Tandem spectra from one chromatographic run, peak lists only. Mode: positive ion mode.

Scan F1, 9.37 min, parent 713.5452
713.5510 | 999
437.3744 | 55
711.5457 | 47
449.2879 | 42
175.1595 | 40
711.5934 | 37
133.0947 | 35
421.3517 | 35
319.2195 | 34
255.0965 | 34
365.1445 | 34
231.2144 | 32
227.0318 | 31
236.0617 | 31

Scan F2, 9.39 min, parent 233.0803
207.0878 | 999
194.0898 | 356
173.8034 | 218

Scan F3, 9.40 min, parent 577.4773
577.4709 | 999
337.1179 | 557
575.4102 | 527
575.4578 | 487
575.4995 | 297
175.1387 | 238
299.2325 | 238
561.4728 | 230
109.0910 | 223
195.1370 | 223
338.1330 | 223
562.4815 | 223
189.0887 | 215
365.0421 | 204

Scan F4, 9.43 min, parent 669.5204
667.5345 | 999
386.2010 | 600
401.2180 | 587
342.2190 | 535
354.2802 | 412
188.9925 | 400
666.4720 | 393
667.4232 | 393
209.1954 | 380
211.1481 | 361
255.1740 | 342
308.2567 | 329
401.1219 | 329
180.0807 | 316

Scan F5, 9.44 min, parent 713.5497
713.5511 | 999
403.2434 | 78
711.5350 | 77
711.4915 | 74
173.0824 | 62
323.2415 | 61
227.1326 | 59
207.1059 | 53
711.5966 | 53
709.6001 | 44
270.0749 | 42
260.3123 | 41
305.1334 | 41
299.1296 | 38

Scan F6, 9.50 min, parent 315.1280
149.0598 | 999
313.3501 | 297
99.0479 | 185
259.2412 | 155
257.1124 | 145
313.2429 | 145
255.1735 | 96
127.0783 | 56

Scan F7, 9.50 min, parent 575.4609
575.4601 | 999
319.2221 | 208
573.4685 | 42
320.2238 | 41
573.4315 | 34
365.1333 | 30
337.0994 | 29
125.0972 | 26
338.0932 | 25
261.1151 | 25
227.1585 | 24
412.3650 | 24
530.4302 | 23
157.1260 | 18

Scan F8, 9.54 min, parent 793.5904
227.1991 | 999
790.5867 | 533
791.6406 | 477
791.5796 | 454
211.0713 | 393
339.2561 | 320
509.4023 | 320
233.1036 | 314
354.1592 | 314
245.2208 | 309
129.0670 | 303
337.1030 | 303
389.2647 | 303
773.6359 | 303

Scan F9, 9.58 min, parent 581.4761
581.4739 | 999
299.2567 | 128
281.2498 | 117
563.5030 | 81
263.2362 | 68
221.1601 | 54
579.4450 | 54
337.1104 | 53
148.1192 | 49
175.1464 | 49
125.0969 | 46
125.1308 | 45
267.1671 | 44
97.1053 | 43

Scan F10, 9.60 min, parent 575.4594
227.2032 | 999
337.0907 | 274
228.2065 | 259
319.2125 | 214
271.2672 | 201
539.3401 | 191
261.1160 | 185
573.4632 | 182
90.8618 | 163
291.1904 | 156
269.1400 | 144
405.3975 | 144
266.1329 | 137
301.2689 | 137

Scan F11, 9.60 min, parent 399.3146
193.1920 | 999
135.1086 | 891
97.0681 | 585
201.0982 | 522
217.1761 | 513
337.0896 | 477
88.1169 | 468
287.2682 | 387
397.3921 | 360
109.0656 | 324
285.1135 | 306
381.3509 | 261
78.9591 | 162
305.1645 | 162

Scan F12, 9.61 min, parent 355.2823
355.2836 | 999
297.1737 | 139
353.2281 | 131
285.8113 | 128
223.0401 | 84
314.1325 | 71
310.8884 | 49

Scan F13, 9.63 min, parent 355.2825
355.2859 | 999
240.0713 | 150
350.2899 | 31

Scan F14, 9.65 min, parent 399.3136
123.1000 | 999
338.1149 | 820
173.1226 | 730
337.0775 | 313
267.2150 | 268

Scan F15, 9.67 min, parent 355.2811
353.0869 | 999
96.0894 | 766
222.0580 | 714
306.0403 | 480
133.0945 | 428
322.9601 | 247
238.0763 | 234

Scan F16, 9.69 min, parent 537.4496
537.4436 | 999
337.1096 | 91
489.7121 | 57
535.4254 | 57
225.1127 | 56
453.1902 | 56
318.7994 | 53
519.3547 | 50
359.8239 | 49
534.4738 | 49
175.0455 | 47
521.5222 | 46
479.3929 | 44
473.0392 | 43

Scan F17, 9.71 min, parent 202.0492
202.0506 | 999
161.0376 | 274
198.9609 | 214

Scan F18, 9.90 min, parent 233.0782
233.0752 | 999
178.0701 | 108
150.0771 | 85
190.9030 | 64

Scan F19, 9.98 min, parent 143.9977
121.9672 | 999
132.9718 | 636
97.9923 | 595
114.9612 | 442
117.9839 | 438
133.9756 | 396
101.9355 | 285
120.9564 | 281
122.0250 | 277
102.9716 | 264
131.9789 | 248
116.9620 | 231
103.9506 | 223
126.9649 | 198

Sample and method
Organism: Homo sapiens
Mass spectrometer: maXis
Study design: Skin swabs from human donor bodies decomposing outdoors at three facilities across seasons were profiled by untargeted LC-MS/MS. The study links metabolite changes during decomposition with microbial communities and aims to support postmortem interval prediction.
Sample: method: reverse phase C18, positive ESI, maXis II; extract: 80% methanol; treatment: decomposition of donor body outdoors; material: skin swab; clinical group: deceased
Title: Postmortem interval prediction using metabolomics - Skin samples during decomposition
